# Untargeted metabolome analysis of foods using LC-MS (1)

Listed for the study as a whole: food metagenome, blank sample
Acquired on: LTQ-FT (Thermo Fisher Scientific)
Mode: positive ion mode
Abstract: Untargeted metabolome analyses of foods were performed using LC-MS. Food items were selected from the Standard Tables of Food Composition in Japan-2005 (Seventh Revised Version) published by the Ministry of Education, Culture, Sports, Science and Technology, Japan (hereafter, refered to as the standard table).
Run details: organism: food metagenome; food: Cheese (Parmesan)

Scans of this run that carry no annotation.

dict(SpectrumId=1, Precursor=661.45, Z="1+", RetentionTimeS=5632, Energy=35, peak_list={629.49: 8, 617.28: 72, 587.69: 7, 573.52: 56, 571.09: 10, 535.10: 52, 530.35: 9, 529.39: 15, 512.82: 11, 485.28: 8, 457.41: 13, 450.68: 7, 387.33: 7, 377.60: 9, 359.55: 7, 353.33: 11, 343.18: 12, 335.15: 58, 323.46: 13, 317.52: 10, 309.23: 31, 305.38: 14, 299.25: 12, 297.18: 17, 295.32: 17, 291.21: 100, 279.19: 46, 264.90: 6, 255.04: 18, 252.97: 7, 247.32: 11, 235.12: 23, 221.14: 7, 209.18: 10, 207.11: 12, 191.36: 7})

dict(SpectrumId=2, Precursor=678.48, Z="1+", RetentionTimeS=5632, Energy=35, peak_list={661.29: 100, 617.27: 4, 573.33: 3, 535.21: 4, 335.11: 3, 309.19: 2, 291.24: 7})

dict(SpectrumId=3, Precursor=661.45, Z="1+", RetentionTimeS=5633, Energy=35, peak_list={643.42: 17, 619.52: 13, 617.31: 45, 573.32: 31, 537.61: 6, 535.30: 36, 529.46: 4, 513.25: 8, 491.10: 7, 485.23: 5, 473.36: 4, 469.33: 5, 425.35: 10, 405.19: 9, 403.02: 13, 397.18: 7, 377.06: 4, 358.85: 5, 353.00: 15, 343.14: 6, 335.14: 59, 314.94: 4, 309.08: 9, 299.29: 3, 291.17: 100, 279.09: 11, 273.44: 4, 267.27: 7, 265.22: 11, 261.29: 9, 254.85: 9, 247.29: 20, 236.56: 4, 235.25: 4, 221.18: 7, 219.06: 4})

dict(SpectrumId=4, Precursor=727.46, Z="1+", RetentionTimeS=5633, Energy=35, peak_list={727.64: 71, 656.59: 2, 655.56: 3, 643.60: 7, 642.50: 42, 641.50: 100, 602.37: 9, 601.47: 19, 507.53: 6, 480.59: 2, 479.39: 10, 464.39: 6, 463.38: 23, 435.26: 6, 420.37: 2, 419.36: 3, 391.20: 3, 376.35: 3, 375.29: 13, 347.34: 2, 345.50: 3, 332.30: 2, 331.28: 3, 303.31: 2, 287.18: 3, 271.24: 3, 259.21: 3, 257.25: 2, 243.17: 4})

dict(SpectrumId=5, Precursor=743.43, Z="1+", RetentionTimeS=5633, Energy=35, peak_list={739.60: 33, 725.74: 100, 657.33: 81, 639.04: 22, 627.92: 39, 617.32: 15, 602.88: 22, 551.49: 9, 544.40: 32, 478.27: 35, 452.38: 12, 444.22: 28, 432.51: 31, 430.15: 12, 413.84: 11, 317.21: 14, 284.38: 7})

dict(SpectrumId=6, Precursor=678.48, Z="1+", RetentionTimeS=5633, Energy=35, peak_list={663.39: 100, 662.30: 73, 618.42: 3, 530.53: 5, 398.16: 2, 354.39: 4, 353.41: 2, 335.35: 3, 323.72: 3, 319.46: 2, 298.34: 2, 292.34: 6, 249.37: 3, 247.23: 4})

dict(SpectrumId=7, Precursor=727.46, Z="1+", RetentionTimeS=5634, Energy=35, peak_list={727.58: 12, 669.56: 3, 655.54: 2, 642.50: 30, 641.50: 100, 602.27: 4, 601.57: 14, 507.42: 5, 479.28: 10, 464.22: 5, 463.34: 22, 435.32: 5, 403.48: 3, 391.36: 2, 375.41: 8, 359.49: 2, 347.38: 2, 315.26: 2, 303.31: 3, 301.44: 2, 271.21: 3})

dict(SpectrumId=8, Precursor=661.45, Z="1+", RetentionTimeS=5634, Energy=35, peak_list={643.06: 34, 617.30: 48, 591.27: 8, 573.33: 48, 535.35: 32, 530.44: 7, 529.48: 4, 499.39: 8, 498.34: 13, 472.96: 8, 469.37: 5, 466.75: 4, 440.99: 5, 433.99: 6, 379.07: 10, 353.23: 6, 343.28: 8, 335.10: 62, 333.40: 6, 323.26: 16, 317.25: 11, 315.11: 5, 309.05: 16, 299.31: 7, 291.27: 100, 289.36: 15, 279.00: 11, 264.87: 7, 255.05: 11, 247.23: 8, 235.14: 7, 221.20: 9, 215.18: 6, 209.23: 6, 199.18: 6, 193.09: 4})

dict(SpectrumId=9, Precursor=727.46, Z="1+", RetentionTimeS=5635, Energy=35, peak_list={727.67: 89, 656.55: 4, 655.42: 10, 643.48: 9, 642.46: 42, 641.50: 100, 602.30: 4, 601.52: 19, 507.50: 6, 479.43: 11, 465.50: 2, 464.56: 4, 463.36: 21, 435.41: 6, 419.45: 5, 391.40: 5, 376.80: 2, 375.35: 4, 359.33: 3, 331.25: 7, 303.16: 3, 287.14: 9, 271.22: 2})

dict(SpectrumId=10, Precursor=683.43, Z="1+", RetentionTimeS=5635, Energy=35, peak_list={683.48: 12, 625.56: 2, 612.57: 3, 611.47: 13, 598.59: 22, 597.43: 100, 558.46: 5, 557.45: 25, 463.36: 9, 435.43: 9, 420.29: 3, 419.34: 31, 391.25: 4, 347.14: 3, 331.30: 8, 315.27: 4, 303.24: 3, 271.27: 3, 259.19: 2, 243.08: 3})

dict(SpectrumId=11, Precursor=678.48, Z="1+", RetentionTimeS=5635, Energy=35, peak_list={663.34: 81, 662.37: 100, 619.48: 4, 618.45: 4, 574.28: 6, 556.37: 2, 335.16: 2, 309.10: 2, 292.24: 5, 291.30: 4})

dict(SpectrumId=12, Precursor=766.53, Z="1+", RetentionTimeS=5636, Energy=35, peak_list={750.44: 75, 749.37: 100, 706.37: 2, 705.31: 4, 662.34: 6, 623.54: 3, 397.24: 4, 353.11: 3, 335.09: 5, 309.00: 3, 292.19: 2, 291.31: 5, 265.19: 3})

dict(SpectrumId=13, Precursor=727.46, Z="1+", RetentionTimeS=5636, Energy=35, peak_list={727.69: 12, 655.51: 3, 642.52: 33, 641.50: 100, 602.53: 4, 601.40: 18, 507.46: 4, 479.46: 9, 464.46: 8, 463.37: 27, 436.27: 3, 435.27: 7, 419.34: 4, 391.26: 4, 375.30: 6, 359.42: 3, 347.35: 5, 331.08: 3, 315.16: 6, 287.23: 6, 270.93: 2, 257.17: 2})

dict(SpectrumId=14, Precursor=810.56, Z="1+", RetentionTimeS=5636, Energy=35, peak_list={793.44: 100, 775.17: 3, 748.87: 4, 704.94: 2, 669.70: 3, 529.39: 3, 452.91: 2, 449.19: 2, 379.04: 3, 335.14: 4, 316.97: 6, 299.05: 2, 291.24: 11})

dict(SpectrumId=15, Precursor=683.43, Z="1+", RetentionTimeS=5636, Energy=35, peak_list={683.45: 11, 665.45: 4, 664.55: 2, 611.45: 16, 598.47: 33, 597.47: 100, 558.53: 6, 557.54: 24, 464.30: 4, 463.37: 17, 435.33: 9, 420.57: 5, 419.33: 10, 391.32: 14, 375.26: 3, 359.16: 2, 347.56: 6, 331.29: 7, 315.40: 4, 303.35: 8, 287.33: 3})

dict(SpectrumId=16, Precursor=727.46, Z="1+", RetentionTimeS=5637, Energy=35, peak_list={727.59: 70, 655.63: 5, 643.46: 5, 642.44: 44, 641.48: 100, 602.62: 8, 601.52: 13, 507.53: 6, 480.44: 4, 479.21: 14, 464.47: 4, 463.42: 14, 435.36: 3, 419.43: 3, 391.42: 3, 375.31: 10, 331.25: 3, 303.41: 2, 287.10: 7, 271.40: 4, 245.17: 2, 243.25: 2})

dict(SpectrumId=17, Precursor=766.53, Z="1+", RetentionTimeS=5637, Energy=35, peak_list={750.37: 88, 749.35: 100, 706.35: 5, 705.25: 4, 662.30: 3, 661.10: 2, 623.16: 2, 397.05: 2, 352.97: 2, 336.11: 2, 334.98: 6, 317.23: 3, 309.01: 3, 306.07: 2, 299.14: 2, 291.35: 8, 265.04: 3})

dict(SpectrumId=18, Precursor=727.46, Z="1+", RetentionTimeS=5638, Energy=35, peak_list={727.66: 8, 709.25: 4, 656.52: 4, 655.62: 6, 642.56: 28, 641.51: 100, 627.58: 2, 602.44: 4, 601.48: 24, 507.44: 5, 479.37: 9, 463.39: 20, 435.32: 7, 419.40: 5, 391.34: 5, 375.41: 15, 347.25: 2, 331.13: 4, 315.41: 2, 287.27: 6, 271.20: 4})

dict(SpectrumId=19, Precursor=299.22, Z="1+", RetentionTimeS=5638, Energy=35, peak_list={281.23: 11, 263.19: 9, 229.17: 4, 211.17: 2, 173.08: 2, 154.93: 100, 136.96: 8, 94.99: 17})

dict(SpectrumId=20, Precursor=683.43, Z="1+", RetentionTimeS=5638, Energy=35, peak_list={683.59: 12, 665.59: 4, 664.75: 5, 611.44: 10, 598.44: 28, 597.49: 100, 596.84: 3, 583.55: 2, 558.55: 6, 557.47: 27, 463.41: 6, 435.42: 9, 420.45: 7, 419.39: 20, 391.17: 5, 375.25: 2, 347.34: 3, 331.29: 10, 315.25: 3, 287.22: 6, 273.21: 2, 271.30: 3, 243.18: 3})

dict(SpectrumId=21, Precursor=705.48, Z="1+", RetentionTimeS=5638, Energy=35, peak_list={688.38: 22, 662.32: 30, 661.19: 51, 659.96: 13, 618.39: 68, 617.35: 19, 600.55: 19, 599.01: 10, 580.24: 37, 579.33: 23, 573.43: 15, 557.72: 11, 555.97: 13, 529.37: 42, 513.40: 24, 397.05: 17, 387.33: 24, 363.04: 10, 354.76: 29, 353.25: 20, 343.17: 12, 336.13: 40, 335.28: 18, 309.17: 21, 305.33: 21, 292.35: 19, 291.18: 100, 289.14: 22, 279.03: 35, 273.90: 23, 266.81: 17, 255.28: 13, 248.18: 12, 247.14: 24, 235.11: 39, 219.02: 25})

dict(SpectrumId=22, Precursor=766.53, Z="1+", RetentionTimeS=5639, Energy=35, peak_list={750.34: 90, 749.41: 100, 732.23: 3, 706.24: 2, 705.35: 6, 662.35: 2, 661.33: 3, 623.21: 3, 529.33: 3, 485.24: 2, 466.90: 2, 425.16: 2, 379.16: 2, 359.11: 2, 353.29: 5, 336.16: 4, 334.99: 5, 299.23: 3, 292.15: 3, 291.22: 8, 279.02: 3, 265.09: 4})

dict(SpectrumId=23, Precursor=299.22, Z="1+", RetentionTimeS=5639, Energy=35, peak_list={281.31: 6, 280.66: 4, 263.30: 8, 211.06: 2, 155.05: 100, 136.99: 8, 126.48: 4, 94.93: 12})

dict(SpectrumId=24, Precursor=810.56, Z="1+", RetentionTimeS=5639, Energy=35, peak_list={793.44: 100, 749.28: 7, 686.99: 4, 667.36: 5, 606.49: 2, 599.39: 2, 562.52: 2, 529.21: 2, 467.48: 2, 441.26: 2, 423.29: 5, 353.13: 3, 335.04: 5, 291.28: 3})

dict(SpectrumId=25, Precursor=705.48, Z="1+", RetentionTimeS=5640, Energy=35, peak_list={688.34: 18, 687.18: 16, 662.49: 33, 661.30: 36, 618.26: 11, 617.47: 24, 599.34: 12, 580.63: 15, 579.50: 10, 574.47: 17, 573.37: 25, 566.54: 7, 514.18: 9, 485.34: 7, 387.50: 11, 380.19: 13, 373.24: 11, 353.04: 33, 343.40: 11, 336.13: 14, 335.06: 37, 310.14: 20, 309.11: 26, 299.06: 11, 292.31: 40, 291.26: 100, 289.14: 12, 281.03: 7, 279.09: 9, 273.32: 9, 264.79: 13, 263.18: 8, 247.41: 27, 237.21: 11, 235.22: 13, 219.19: 13})

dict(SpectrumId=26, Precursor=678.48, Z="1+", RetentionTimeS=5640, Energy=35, peak_list={663.37: 55, 662.33: 100, 618.27: 2, 574.20: 3, 536.01: 2, 530.35: 2, 336.14: 3, 334.88: 2, 309.07: 2, 292.28: 6})

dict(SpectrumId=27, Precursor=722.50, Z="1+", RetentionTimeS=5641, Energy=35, peak_list={707.52: 17, 706.33: 100, 662.48: 2, 618.26: 2, 580.38: 2, 309.16: 3, 292.20: 3, 291.25: 3})

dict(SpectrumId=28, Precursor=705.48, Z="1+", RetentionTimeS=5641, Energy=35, peak_list={688.46: 31, 662.44: 30, 661.42: 100, 618.38: 30, 617.32: 67, 580.18: 47, 579.35: 40, 573.43: 33, 529.40: 14, 513.37: 12, 491.50: 13, 485.25: 19, 469.11: 15, 466.50: 12, 422.99: 13, 397.24: 13, 353.18: 38, 343.30: 13, 336.32: 21, 335.26: 42, 334.56: 17, 318.00: 13, 317.33: 12, 308.91: 30, 299.16: 35, 296.96: 12, 292.22: 23, 291.29: 61, 279.16: 25, 267.26: 12, 255.07: 11, 248.21: 19, 247.31: 19, 235.10: 20, 218.93: 14, 216.94: 11})

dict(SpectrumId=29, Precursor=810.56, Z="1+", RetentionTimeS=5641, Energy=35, peak_list={793.39: 100, 774.81: 3, 765.65: 2, 749.42: 3, 705.39: 7, 667.53: 5, 661.51: 7, 617.51: 2, 513.22: 3, 511.25: 2, 485.27: 2, 441.22: 6, 422.99: 5, 397.04: 5, 353.17: 5, 334.83: 5, 309.15: 4, 291.18: 4, 247.07: 5})

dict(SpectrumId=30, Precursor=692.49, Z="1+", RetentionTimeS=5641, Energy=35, peak_list={674.46: 15, 661.35: 100, 656.75: 3, 646.82: 3, 617.40: 9, 603.39: 3, 573.37: 9, 547.54: 2, 535.61: 6, 520.86: 3, 469.24: 3, 436.29: 3, 367.24: 3, 359.21: 9, 343.26: 6, 340.84: 5, 335.35: 12, 323.23: 4, 317.48: 8, 310.42: 3, 309.14: 7, 305.00: 3, 291.11: 20, 279.12: 5, 255.26: 3, 247.24: 10, 221.13: 5})

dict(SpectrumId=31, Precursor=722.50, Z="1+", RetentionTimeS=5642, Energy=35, peak_list={707.33: 38, 706.29: 100, 662.28: 4, 618.40: 2, 335.17: 2, 292.27: 3, 291.46: 4, 264.95: 2})

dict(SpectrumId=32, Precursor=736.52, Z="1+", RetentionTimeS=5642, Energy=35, peak_list={717.84: 2, 705.37: 100, 690.45: 4, 661.81: 3, 661.17: 6, 642.54: 3, 617.29: 5, 598.71: 2, 579.53: 2, 573.34: 3, 554.18: 2, 472.86: 2, 467.18: 2, 449.07: 2, 441.35: 2, 425.15: 4, 403.19: 4, 397.31: 3, 361.29: 2, 359.40: 5, 353.24: 11, 335.13: 9, 319.27: 4, 316.93: 4, 309.09: 5, 297.16: 3, 291.35: 35, 289.42: 2, 264.95: 2, 261.22: 4, 235.02: 5})

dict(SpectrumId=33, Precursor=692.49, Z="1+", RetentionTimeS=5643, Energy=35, peak_list={674.42: 3, 661.42: 100, 626.07: 2, 617.25: 9, 603.66: 2, 573.40: 6, 535.44: 4, 534.79: 2, 447.42: 2, 403.49: 3, 353.16: 6, 335.21: 11, 317.39: 4, 299.11: 3, 291.28: 33, 289.51: 3, 279.13: 4, 247.15: 4, 235.11: 2})

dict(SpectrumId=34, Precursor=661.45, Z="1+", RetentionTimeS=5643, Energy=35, peak_list={644.25: 18, 618.18: 50, 617.23: 37, 585.02: 12, 574.17: 100, 536.54: 39, 535.54: 19, 530.50: 7, 494.73: 8, 448.34: 12, 441.96: 10, 441.33: 9, 397.26: 10, 395.28: 15, 379.24: 15, 360.24: 16, 354.34: 9, 353.14: 14, 350.76: 18, 343.36: 7, 336.20: 19, 334.86: 14, 322.50: 11, 320.14: 10, 317.28: 13, 305.15: 13, 300.41: 11, 292.17: 68, 291.30: 45, 289.16: 9, 280.27: 14, 241.34: 12, 235.91: 15, 235.04: 19, 221.35: 12, 218.10: 21})

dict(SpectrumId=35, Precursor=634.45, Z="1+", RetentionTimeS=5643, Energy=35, peak_list={618.34: 100, 617.33: 40, 574.34: 3, 530.51: 4, 492.21: 3, 491.32: 3, 379.09: 2, 335.36: 4, 291.62: 2})

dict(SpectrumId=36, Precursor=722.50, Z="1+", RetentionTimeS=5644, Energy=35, peak_list={707.43: 31, 706.33: 100, 662.59: 3, 618.41: 2, 336.17: 3, 335.10: 3, 292.35: 3, 291.26: 5})

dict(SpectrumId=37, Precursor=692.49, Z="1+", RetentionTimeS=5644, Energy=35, peak_list={661.47: 100, 643.26: 6, 617.32: 14, 574.40: 3, 573.18: 6, 558.38: 2, 544.52: 4, 535.62: 3, 529.30: 4, 523.05: 6, 500.33: 5, 491.49: 7, 483.45: 3, 468.84: 3, 463.56: 5, 447.31: 4, 436.12: 5, 397.36: 6, 379.25: 5, 335.22: 4, 333.47: 2, 317.38: 5, 315.24: 9, 309.08: 12, 291.29: 22, 289.18: 4, 279.02: 13, 264.95: 12, 246.84: 7, 235.39: 11, 220.05: 2})

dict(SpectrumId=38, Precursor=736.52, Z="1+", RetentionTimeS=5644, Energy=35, peak_list={719.19: 2, 718.52: 7, 705.40: 100, 661.39: 14, 651.60: 2, 639.52: 3, 617.33: 6, 579.23: 12, 573.38: 3, 529.00: 2, 485.15: 5, 408.46: 2, 378.35: 6, 353.22: 2, 335.20: 17, 327.39: 3, 317.23: 3, 291.31: 39, 289.58: 2, 279.06: 6, 273.33: 3, 265.02: 8, 255.22: 4, 247.26: 6})

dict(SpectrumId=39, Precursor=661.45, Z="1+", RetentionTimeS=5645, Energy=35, peak_list={644.35: 16, 618.38: 55, 617.35: 55, 598.52: 15, 574.39: 38, 573.26: 24, 536.30: 30, 535.36: 24, 530.37: 14, 529.28: 13, 492.19: 9, 469.50: 10, 379.81: 8, 378.94: 17, 344.32: 10, 342.03: 8, 335.11: 70, 333.49: 7, 323.07: 15, 317.96: 15, 317.27: 12, 309.34: 11, 308.66: 22, 305.17: 13, 297.01: 9, 292.33: 93, 291.21: 100, 289.39: 11, 279.22: 26, 265.27: 10, 248.24: 14, 247.34: 17, 246.74: 11, 235.10: 17, 192.90: 19, 189.17: 18})

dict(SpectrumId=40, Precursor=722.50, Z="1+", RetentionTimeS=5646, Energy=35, peak_list={706.45: 35, 705.33: 100, 661.29: 5, 617.33: 4, 579.25: 2, 573.36: 2, 335.20: 5, 291.27: 6, 279.04: 2, 265.13: 3})
